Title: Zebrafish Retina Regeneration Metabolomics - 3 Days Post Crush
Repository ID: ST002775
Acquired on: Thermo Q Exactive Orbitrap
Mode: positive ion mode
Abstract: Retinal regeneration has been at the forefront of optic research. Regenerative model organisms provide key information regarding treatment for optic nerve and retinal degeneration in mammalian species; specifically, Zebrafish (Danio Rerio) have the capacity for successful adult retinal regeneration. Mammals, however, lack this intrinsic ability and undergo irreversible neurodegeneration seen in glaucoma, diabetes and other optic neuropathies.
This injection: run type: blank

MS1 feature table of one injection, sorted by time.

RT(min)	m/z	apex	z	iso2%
0.12	222.055	4.0e4	-	-
0.12	144.102	3.6e4	-	-
0.13	224.200	4.4e4	-	-
0.13	384.346	3.9e4	-	-
0.13	162.058	3.6e4	-	-
0.13	150.076	3.2e4	-	-
0.19	209.189	3.5e4	-	-
0.20	113.096	4.1e4	-	-
0.20	308.861	3.6e4	-	-
0.22	128.071	3.5e4	-	-
0.22	214.180	3.5e4	-	-
0.22	281.842	3.4e4	-	-
0.24	237.184	4.2e4	-	-
0.24	482.404	3.7e4	-	-
0.24	154.086	3.3e4	-	-
0.27	224.185	3.4e4	-	-
0.29	137.107	6.2e4	-	-
0.33	215.990	7.2e4	-	-
0.33	153.091	7.0e4	-	-
0.33	399.250	4.1e4	-	-
0.33	116.972	4.0e4	-	-
0.33	199.096	3.8e4	-	-
0.34	94.065	4.2e4	-	-
0.34	158.948	4.1e4	-	-
0.36	272.185	3.9e4	-	-
0.36	213.148	3.7e4	-	-
0.36	283.839	3.3e4	-	-
0.38	176.959	3.1e4	-	-
0.40	130.123	3.7e4	-	-
0.40	173.117	3.3e4	-	-
0.41	137.107	6.7e4	-	-
0.41	163.123	3.9e4	-	-
0.41	138.906	3.3e4	-	-
0.43	158.087	3.7e4	-	-
0.43	135.104	3.6e4	-	-
0.45	224.149	3.2e4	-	-
0.45	161.096	3.1e4	-	-
0.46	308.279	4.2e4	-	-
0.48	271.972	3.9e4	-	-
0.48	212.149	3.8e4	-	-
0.48	194.883	3.4e4	-	-
0.50	200.200	3.5e4	-	-
0.52	164.007	3.5e4	-	-
0.53	155.154	3.8e4	-	-
0.53	140.107	3.6e4	-	-
0.53	96.922	3.5e4	-	-
0.59	282.949	3.8e4	-	-
0.59	230.003	3.6e4	-	-
0.59	165.091	3.5e4	-	-
0.59	151.123	3.4e4	-	-
0.60	137.107	6.8e4	-	-
0.60	190.943	4.4e4	-	-
0.60	161.947	4.3e4	-	-
0.62	153.091	6.5e4	-	-
0.62	253.019	4.0e4	-	-
0.62	214.180	3.6e4	-	-
0.62	202.143	3.5e4	-	-
0.62	164.967	3.5e4	-	-
0.62	384.346	3.4e4	-	-
0.64	160.973	4.1e4	-	-
0.64	399.250	3.9e4	-	-
0.64	442.399	3.6e4	-	-
0.64	97.065	3.0e4	-	-
0.66	189.969	4.4e4	-	-
0.66	135.104	3.7e4	-	-
0.66	251.200	3.1e4	-	-
0.67	137.106	7.0e4	-	-
0.69	438.378	4.4e4	-	-
0.69	193.107	4.0e4	-	-
0.69	162.058	3.5e4	-	-
0.69	148.095	3.0e4	-	-
0.71	224.185	3.9e4	-	-
0.73	227.164	4.5e4	-	-
0.73	482.404	4.4e4	-	-
0.73	277.190	4.0e4	-	-
0.74	200.200	3.6e4	-	-
0.74	177.138	3.5e4	-	-
0.76	115.131	3.9e4	-	-
0.76	206.138	3.7e4	-	-
0.76	141.983	3.7e4	-	-
0.76	200.183	3.7e4	-	-
0.76	125.032	3.0e4	-	-
0.78	139.075	4.5e4	-	-
0.78	154.086	3.6e4	-	-
0.78	88.022	3.6e4	-	-
0.80	165.091	3.6e4	-	-
0.83	137.107	6.5e4	-	-
0.83	105.996	4.1e4	-	-
0.83	240.092	3.8e4	-	-
0.83	123.080	3.7e4	-	-
0.83	282.949	3.7e4	-	-
0.83	144.102	3.3e4	-	-
0.83	159.101	3.2e4	-	-
0.85	213.148	4.4e4	-	-
0.85	233.913	3.6e4	-	-
0.87	158.087	4.2e4	-	-
0.90	145.133	3.7e4	-	-
0.90	225.184	3.6e4	-	-
0.90	175.123	3.4e4	-	-
0.90	91.114	3.1e4	-	-
